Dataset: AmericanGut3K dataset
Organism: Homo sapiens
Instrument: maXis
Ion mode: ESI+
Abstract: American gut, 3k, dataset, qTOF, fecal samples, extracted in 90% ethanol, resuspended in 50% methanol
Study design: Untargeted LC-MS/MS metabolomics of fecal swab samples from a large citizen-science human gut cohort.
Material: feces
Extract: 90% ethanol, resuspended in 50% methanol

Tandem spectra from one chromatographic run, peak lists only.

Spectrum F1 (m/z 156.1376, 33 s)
<mzs>133.0026 142.9807 156.1361</mzs>
<intensities>114 104 999</intensities>

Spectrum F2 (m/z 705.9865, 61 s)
<mzs>247.9903 274.8467 319.0273 345.9629 424.0469 443.8268 470.9353 497.7960 499.0090 536.0777 537.9725 582.0251 602.0220 608.7433 643.0866 643.9144 644.0081 645.0140 663.6982 705.9857</mzs>
<intensities>41 66 35 45 39 47 39 43 80 39 39 62 66 45 39 39 999 111 45 64</intensities>

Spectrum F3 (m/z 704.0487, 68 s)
<mzs>243.9348 310.9030 310.9864 357.2082 427.3416 467.7541 537.8881 548.3420 603.8345 614.7240 617.7739 622.0473 643.9088 644.0099 645.0189 666.6935</mzs>
<intensities>40 63 50 70 68 58 58 83 48 40 50 48 60 999 223 45</intensities>

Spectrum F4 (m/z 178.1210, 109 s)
<mzs>91.0545 119.0489 131.9449 132.9603 150.0129 178.1230</mzs>
<intensities>98 498 75 55 59 999</intensities>

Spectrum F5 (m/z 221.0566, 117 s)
<mzs>101.0555 107.0569 185.0757 186.0907 187.0872 188.1163 204.1254 205.1924 216.9588 221.0561</mzs>
<intensities>73 40 54 141 82 103 80 143 56 999</intensities>

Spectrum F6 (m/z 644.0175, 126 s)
<mzs>214.9535 305.0449 382.8259 411.1312 414.9418 462.8419 465.1386 487.7502 520.5244 542.0123 581.0944 593.7115 602.0330 607.1668 627.0316 640.9940 644.0124</mzs>
<intensities>71 97 74 71 65 50 100 62 68 68 53 59 50 91 50 121 999</intensities>

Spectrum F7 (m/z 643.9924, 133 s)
<mzs>255.0865 383.9277 390.9010 431.9347 473.7233 481.8268 502.9066 522.0027 545.0641 562.7936 582.0447 591.6695 615.8448 641.0245 641.5026</mzs>
<intensities>333 400 433 283 266 400 266 466 616 317 317 300 616 466 999</intensities>

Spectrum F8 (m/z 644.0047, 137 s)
<mzs>294.8905 358.8209 379.3237 436.2613 476.9518 503.7792 509.0900 553.7177 583.0552 627.1841 639.9818 640.9941 644.0134</mzs>
<intensities>81 57 64 54 74 81 87 67 61 77 81 111 999</intensities>

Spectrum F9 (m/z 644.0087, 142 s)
<mzs>77.0164 243.0922 245.9391 281.8618 313.0411 385.0787 409.1896 433.9868 442.7397 454.7704 485.2367 508.8953 551.8134 553.0820 556.9924 559.7646 600.9052 614.7170 640.9633 641.0032 642.0007 644.0139</mzs>
<intensities>50 73 37 54 66 48 39 46 39 77 46 44 48 41 44 56 44 41 60 162 39 999</intensities>

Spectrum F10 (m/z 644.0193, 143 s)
<mzs>200.9804 233.2330 322.9835 335.9580 348.0059 380.7999 397.2286 443.8377 475.1057 498.8622 543.4286 553.8116 562.0209 567.3806 569.7870 570.2531 572.9731 602.0354 619.7192 623.0638 641.0109 641.4978</mzs>
<intensities>235 282 200 223 223 282 282 200 200 423 423 282 223 282 212 200 259 741 400 388 999 247</intensities>

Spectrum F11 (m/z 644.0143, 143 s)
<mzs>154.9409 277.8729 310.9340 346.8050 347.2147 373.0547 375.9435 393.9967 416.9461 437.7654 452.9631 504.9532 526.9275 538.9197 562.8854 602.0154 603.1871 623.0410 624.7648 641.0004 641.4773 644.0067</mzs>
<intensities>64 61 55 52 67 143 118 112 91 55 55 73 58 67 73 194 70 85 58 118 94 999</intensities>

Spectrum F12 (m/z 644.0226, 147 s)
<mzs>241.9711 245.9455 267.0114 306.8463 372.8378 396.8705 427.8373 442.9410 456.7089 502.9496 508.8552 529.9660 580.6401 601.9969 602.1732 611.5451 620.9602 623.0189 636.0599 637.9023 640.9777</mzs>
<intensities>617 735 794 558 470 735 735 588 617 647 911 558 705 529 794 940 647 588 705 705 999</intensities>

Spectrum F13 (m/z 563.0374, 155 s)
<mzs>108.0427 271.0325 293.0119 294.0132 295.0095 311.0260 363.0078</mzs>
<intensities>22 102 999 106 117 35 39</intensities>

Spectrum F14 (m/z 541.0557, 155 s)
<mzs>108.0434 156.0101 157.0133 271.0309 272.0349 273.0288</mzs>
<intensities>29 304 40 999 118 101</intensities>

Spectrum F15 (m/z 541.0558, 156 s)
<mzs>116.0266 156.0109 157.0114 271.0308 272.0352 273.0269</mzs>
<intensities>27 717 56 999 179 104</intensities>

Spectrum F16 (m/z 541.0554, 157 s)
<mzs>108.0446 156.0102 157.0131 271.0312 272.0323 273.0287</mzs>
<intensities>38 397 44 999 148 62</intensities>

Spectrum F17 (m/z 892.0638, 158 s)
<mzs>156.0113 240.9225 271.0323 272.0311 272.9359 273.0354 311.9536 314.9908 316.9164 326.9880 331.9458 355.8722 454.9137 478.0256 504.0804 525.0998 539.9995 558.0089 590.9147 599.0213 622.0303 623.0342</mzs>
<intensities>74 39 484 96 42 68 59 98 54 39 62 41 42 47 39 41 110 57 48 44 999 294</intensities>

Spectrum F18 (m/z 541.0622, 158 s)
<mzs>108.0450 116.0280 156.0102 157.0154 158.0077 230.9098 271.0291 272.0309 273.0310 274.1916 346.0060 372.9221 499.0130</mzs>
<intensities>21 21 313 37 40 21 999 172 93 29 21 23 23</intensities>

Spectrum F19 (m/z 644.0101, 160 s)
<mzs>95.0840 287.9473 305.8436 354.8857 371.9702 380.8600 393.9638 420.7295 420.8996 437.9884 461.1744 462.5439 467.9747 486.8737 493.9843 502.8204 533.6884 560.9279 582.0254 602.0176 641.0004 644.0170</mzs>
<intensities>70 62 50 52 75 55 60 52 50 55 50 72 80 47 57 45 70 57 47 55 62 999</intensities>

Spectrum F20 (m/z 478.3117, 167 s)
<mzs>89.0574 129.9958 130.9853 131.0675 133.0861 151.0080 167.0136 176.1064 265.1562 303.8777 311.1395 324.0708 327.1950 352.7361 356.9859 381.2601 402.7594 419.8826 459.2793 460.2899 461.3106 476.3064</mzs>
<intensities>577 130 126 105 400 101 90 115 198 126 87 119 76 119 79 76 101 87 999 231 105 613</intensities>

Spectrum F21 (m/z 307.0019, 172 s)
<mzs>123.1222 125.9801 169.9800 185.0757 245.0662 260.0062 260.9854 261.9478 272.0326 287.0201 288.0416 305.0422 305.1519 307.0044</mzs>
<intensities>42 90 72 61 72 58 50 61 48 101 74 82 61 999</intensities>

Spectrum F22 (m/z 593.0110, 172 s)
<mzs>106.0477 157.0194 239.2415 269.9997 285.0242 286.0375 307.0010 308.0056 309.0001 309.9566 310.0027 311.2277 340.9973 358.9889 375.8535 452.2687 461.1555 471.1022 528.9963 543.4091 562.9965 566.9655</mzs>
<intensities>65 46 50 48 48 44 999 95 537 48 125 75 77 127 50 46 52 46 59 46 55 46</intensities>

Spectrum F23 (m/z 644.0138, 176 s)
<mzs>231.0039 244.0182 247.0969 329.9545 346.0612 358.9885 387.9105 414.9585 423.8717 446.9557 462.4889 467.9392 480.2708 498.8511 515.0660 594.1168 602.0334 637.9838 641.5135 642.0072 642.1125 644.0121</mzs>
<intensities>72 75 67 60 88 70 93 80 75 70 85 60 78 65 62 78 135 62 67 75 72 999</intensities>

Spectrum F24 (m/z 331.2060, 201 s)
<mzs>89.0119 149.1587 186.9232 202.1050 233.0741 254.0799 277.0565 284.1256 287.1394 308.8011 309.2081 317.8777 329.1862 331.2069</mzs>
<intensities>55 81 70 64 74 55 45 55 68 83 68 60 108 999</intensities>

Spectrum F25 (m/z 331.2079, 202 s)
<mzs>109.0595 119.0453 139.1124 149.0528 151.1432 171.0178 184.9594 204.9437 205.8746 227.1965 228.8593 246.9290 268.9110 276.0353 295.0254 306.0390 308.8096 329.1356 329.1902 331.2091</mzs>
<intensities>18 24 24 18 13 25 13 22 20 22 21 24 24 20 20 18 24 13 138 999</intensities>

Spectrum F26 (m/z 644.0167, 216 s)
<mzs>132.0016 144.9439 205.9561 299.9508 362.1420 378.9405 395.9541 401.7530 455.0009 501.0300 520.0204 557.0428 581.0035 582.9767 602.0115 602.8526 639.9054 639.9509 641.0173</mzs>
<intensities>999 588 793 793 529 588 735 529 470 793 617 764 617 617 617 940 676 529 764</intensities>

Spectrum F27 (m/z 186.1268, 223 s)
<mzs>79.0188 86.0962 124.0852 127.0929 145.1025 152.0570 163.1128 164.9841 181.1278</mzs>
<intensities>90 69 84 271 159 81 999 75 300</intensities>

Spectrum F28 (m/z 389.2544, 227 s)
<mzs>131.0752 136.9081 155.0190 192.8839 241.1193 252.9760 255.1531 274.9143 339.0754 354.0441 357.2192 387.2378 389.2523</mzs>
<intensities>22 27 48 27 44 31 47 34 34 35 46 172 999</intensities>

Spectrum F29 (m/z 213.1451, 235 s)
<mzs>80.0574 84.9569 125.9841 129.9347 131.9258 132.0418 150.0842 152.9480 204.8892 209.8637 213.1450</mzs>
<intensities>110 76 69 57 65 41 88 79 53 55 999</intensities>

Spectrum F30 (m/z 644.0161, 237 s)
<mzs>156.9906 173.0153 201.1225 208.8134 299.0213 338.9894 389.0347 420.8067 426.8989 448.7220 471.8041 508.7414 538.0168 538.7610 563.8779 607.7599 619.0468 620.9848 632.5739 636.9092 640.0948 644.0170</mzs>
<intensities>57 66 78 63 57 72 66 72 63 66 57 78 102 57 69 63 63 57 57 66 111 999</intensities>

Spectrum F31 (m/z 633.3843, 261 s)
<mzs>80.0547 87.0402 89.0594 102.0707 124.0787 133.0851 144.0777 146.0936 155.0961 166.0906 177.1138 210.1084 221.1379 236.1299 243.1492 276.1653 304.9326 314.8729 338.8549 373.8874 395.2148 535.5099</mzs>
<intensities>178 103 613 155 297 999 194 264 136 244 419 155 319 119 139 114 111 108 105 117 105 122</intensities>

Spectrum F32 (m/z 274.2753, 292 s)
<mzs>165.0186 195.0590 219.0144 231.9810 237.9597 238.2551 250.0750 250.9332 256.2610 256.7823 257.2735</mzs>
<intensities>530 489 367 795 652 469 632 367 673 448 999</intensities>

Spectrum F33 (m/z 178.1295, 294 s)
<mzs>91.0516 119.0425 120.0551 149.0208 151.0748 159.1652</mzs>
<intensities>742 999 999 571 457 685</intensities>

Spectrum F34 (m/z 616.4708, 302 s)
<mzs>149.9489 183.9560 227.9257 228.9113 243.9418 245.9323 246.9191 248.9173 269.9360 274.9352 287.9434 289.9461 290.9226 309.9456 329.9572 349.9655 455.9904 475.9867 477.9845 540.0107 558.0190 599.4739</mzs>
<intensities>327 364 401 290 475 999 308 395 376 364 370 370 327 296 314 389 426 339 684 542 284 296</intensities>

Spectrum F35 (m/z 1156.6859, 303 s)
<mzs>169.0983 184.1666 212.1631 241.1857 327.1676 349.1468 425.2424 444.2443 453.2511 488.2597 538.3203 556.2887 556.3262 601.3340 653.4668 669.4040 839.4962 859.4905 945.5189 946.5379 1155.0350 1156.6906</mzs>
<intensities>86 227 215 93 109 102 192 90 86 192 173 144 144 106 112 109 90 96 99 90 102 999</intensities>

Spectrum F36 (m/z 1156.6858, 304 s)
<mzs>86.0970 212.1620 284.9245 345.1869 352.2452 425.2372 443.2497 488.2800 489.2829 556.3360 574.1314 601.3616 610.6197 611.7252 669.4124 846.3538 899.8274 945.5210 946.5413 1136.9299 1138.6818 1156.6815</mzs>
<intensities>100 164 97 103 97 400 232 155 106 229 97 164 113 106 219 100 103 277 110 106 119 999</intensities>

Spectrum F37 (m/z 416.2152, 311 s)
<mzs>91.0512 119.0618 119.0843 120.0885 129.0539 134.0699 135.0784 137.0838 147.0512 147.0686 158.1058 203.1110 240.1301 249.1301 281.1483 282.1364 295.1935 366.9174 373.4158 402.7287 416.2117</mzs>
<intensities>57 40 999 254 64 30 144 25 20 25 29 24 33 30 44 21 31 22 22 20 53</intensities>

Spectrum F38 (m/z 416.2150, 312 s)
<mzs>91.0529 107.0826 119.0843 120.0870 129.0510 135.0804 136.0852 147.0705</mzs>
<intensities>21 42 999 194 39 149 29 20</intensities>

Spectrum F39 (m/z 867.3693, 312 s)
<mzs>154.9272 166.9772 308.7871 327.9307 376.0852 401.0118 437.1888 438.2044 451.1989 453.1255 453.1668 454.1817 455.1620 499.1040 528.5842 561.8498 579.0692 602.6815 674.0260 718.0851 751.6028</mzs>
<intensities>94 69 48 48 48 72 136 51 51 48 999 163 66 60 91 66 60 87 81 48 100</intensities>

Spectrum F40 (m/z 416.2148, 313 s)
<mzs>107.0833 119.0850 120.0897 129.0553 133.0656 135.0800 136.0831 281.1396 416.2122</mzs>
<intensities>27 999 105 24 44 138 22 34 41</intensities>

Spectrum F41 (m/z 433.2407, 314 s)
<mzs>83.0480 101.0603 107.0871 113.0570 119.0843 120.0880 129.0562 133.0642 135.0812 147.0648 152.0776 178.9855 196.8849 263.1313 281.1374 282.1545 283.1508 297.0984 407.1833 415.2109 416.2265 431.2457</mzs>
<intensities>30 35 53 28 999 121 51 57 304 38 32 30 26 30 100 35 36 40 27 415 121 38</intensities>

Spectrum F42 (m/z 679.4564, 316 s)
<mzs>99.9902 116.0032 119.0802 226.1729 255.1699 259.2771 351.2904 413.4771 481.0278 567.0446 578.4108 605.0737 612.9801 624.9745 626.2852 636.0454 641.0468 641.1428 675.5187 676.5037 676.7118 679.4603</mzs>
<intensities>54 64 72 105 62 81 59 72 75 70 86 51 54 59 54 56 59 67 51 64 70 999</intensities>

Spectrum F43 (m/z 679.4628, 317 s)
<mzs>133.0840 213.9553 340.9646 379.1968 391.1082 437.1825 440.1698 515.1608 545.2481 572.9557 585.8203 592.6512 596.9056 609.3898 619.0665 621.9481 622.0166 679.4660</mzs>
<intensities>40 55 43 37 32 37 32 32 53 28 55 27 35 28 76 38 33 999</intensities>

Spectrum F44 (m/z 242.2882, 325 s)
<mzs>113.1286 134.0715 151.1541 205.1893</mzs>
<intensities>999 927 606 713</intensities>

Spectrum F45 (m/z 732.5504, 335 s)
<mzs>137.0505 175.1407 227.1222 301.1690 306.8020 310.2274 349.2626 378.8304 450.7613 466.3264 507.2679 583.1719 603.4123 611.0612 638.7758 699.0142 713.0760 715.5125 716.5153 730.1033 732.5575</mzs>
<intensities>378 702 378 270 446 405 216 257 257 297 472 324 243 297 257 257 230 364 283 378 999</intensities>

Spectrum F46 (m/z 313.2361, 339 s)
<mzs>80.9476 85.0925 95.0469 121.1007 133.0635 139.0763 154.9357 181.0096 191.0853 246.9605 253.0164 253.1130 267.2250 277.2896 279.2090 279.2335 283.1729 287.3245 295.1063 295.2289 313.2328</mzs>
<intensities>63 60 60 100 42 66 79 52 42 50 50 89 147 68 47 66 55 105 84 87 999</intensities>

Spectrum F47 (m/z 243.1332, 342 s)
<mzs>85.0989 109.1021 135.0793 151.1360 181.0546 185.0804 202.1093 237.9867 243.1353</mzs>
<intensities>227 182 182 263 191 154 291 209 999</intensities>

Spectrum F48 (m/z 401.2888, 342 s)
<mzs>85.0265 115.9654 155.9737 179.0085 199.0715 200.0165 277.1780 282.1479 303.2325 315.9860 355.9533 368.9993 375.9948 377.0050 378.0080 399.2345 401.2867</mzs>
<intensities>51 37 23 25 41 48 44 44 40 26 37 38 62 125 38 97 999</intensities>

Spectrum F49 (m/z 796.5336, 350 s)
<mzs>181.9516 213.0523 233.1735 238.1544 288.9937 329.1945 335.9535 337.8800 393.1959 399.2645 465.0838 474.8968 515.1138 540.0153 659.9080 664.9955 729.9279 729.9767 745.0513 772.5732 776.6982 781.3270</mzs>
<intensities>999 827 758 655 792 689 930 620 758 965 999 758 620 999 620 792 655 965 655 999 930 655</intensities>

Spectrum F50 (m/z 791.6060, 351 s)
<mzs>101.0586 117.0585 117.0883 175.1313 188.9244 195.0159 233.1750 260.9810 277.0205 291.2214 293.2293 417.2496 709.0075 716.6979 725.1196 751.0535 752.0076 784.8952 791.5978</mzs>
<intensities>267 232 204 281 141 141 155 120 204 211 225 218 267 169 120 169 141 155 999</intensities>

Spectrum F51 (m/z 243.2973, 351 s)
<mzs>85.1037 137.1367 173.9603 201.0771</mzs>
<intensities>999 739 519 380</intensities>

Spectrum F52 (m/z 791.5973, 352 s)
<mzs>87.0450 99.0829 115.0682 117.0923 118.0958 135.0262 175.1316 233.1776 291.2319 329.0674 384.9801 396.8423 447.1010 465.3300 503.3354 506.8994 523.3755 619.1004 622.3862 715.5401 773.5610 791.5875</mzs>
<intensities>340 319 227 597 309 319 237 268 237 237 268 216 278 237 237 268 237 299 278 278 268 999</intensities>

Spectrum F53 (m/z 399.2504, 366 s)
<mzs>101.0975 102.1007 133.0691 143.0092 169.1218 199.0697 225.0856 243.0989 264.0005 298.0498 299.1615 300.1663 315.2878 346.9966 351.8726 356.2065 371.7468 373.8327 379.3149 382.2737 385.9991 399.2558</mzs>
<intensities>335 80 103 183 110 528 249 116 156 86 999 362 106 126 100 90 116 120 242 83 100 919</intensities>

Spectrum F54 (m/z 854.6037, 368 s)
<mzs>80.9459 196.9324 206.2552 283.0655 355.1165 434.0563 452.0500 560.6663 664.0350 672.2708 704.7546 767.7486 770.9522 770.9869 796.7243 817.7877 848.1087 850.6454 852.2193</mzs>
<intensities>193 301 205 193 217 265 999 301 205 301 385 277 193 217 277 313 289 277 229</intensities>

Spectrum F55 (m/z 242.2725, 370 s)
<mzs>85.0957 99.1165 113.1280 195.0940 199.9768 218.0693</mzs>
<intensities>481 518 314 481 777 999</intensities>

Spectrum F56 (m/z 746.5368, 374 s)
<mzs>178.1153 181.0838 227.1722 227.1952 227.2242 228.2081 271.2251 352.9875 360.8104 390.7295 416.7153 430.7594 434.1676 438.2090 453.0352 515.0148 542.9866 557.9734 683.0639 729.4989 746.5344</mzs>
<intensities>125 130 125 353 119 190 157 147 185 168 109 98 136 168 147 141 141 174 103 348 999</intensities>

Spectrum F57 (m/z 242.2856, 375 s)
<mzs>86.1063 200.0912 225.1879 242.2817</mzs>
<intensities>50 56 71 999</intensities>

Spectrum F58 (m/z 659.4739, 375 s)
<mzs>87.0418 89.0565 129.0716 133.0848 227.1991 228.2081 248.8849 273.2096 283.1186 325.8994 347.1385 389.2557 436.1870 473.2177 484.6926 544.2195 608.6998 619.4085 619.9736 639.4798 641.4525 657.1768</mzs>
<intensities>101 135 89 354 999 207 93 135 148 110 135 84 169 84 143 110 84 97 89 105 194 118</intensities>

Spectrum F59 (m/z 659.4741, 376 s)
<mzs>87.0437 118.0934 135.1461 200.0204 203.1244 210.0263 226.0157 227.1986 227.2610 228.2055 261.1477 361.7162 381.0115 384.2381 433.0147 461.4478 576.9551 623.0077 629.2008 641.4408 656.4988 659.4744</mzs>
<intensities>103 112 86 62 71 59 83 999 86 189 65 89 71 80 77 89 86 77 62 204 83 112</intensities>

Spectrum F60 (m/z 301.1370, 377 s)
<mzs>99.9881 174.9717 195.1164 240.2652 246.0878 263.2457 274.1010 276.2005 282.2796 283.1685 299.1809 301.1398</mzs>
<intensities>50 56 42 82 135 90 74 61 191 61 69 999</intensities>
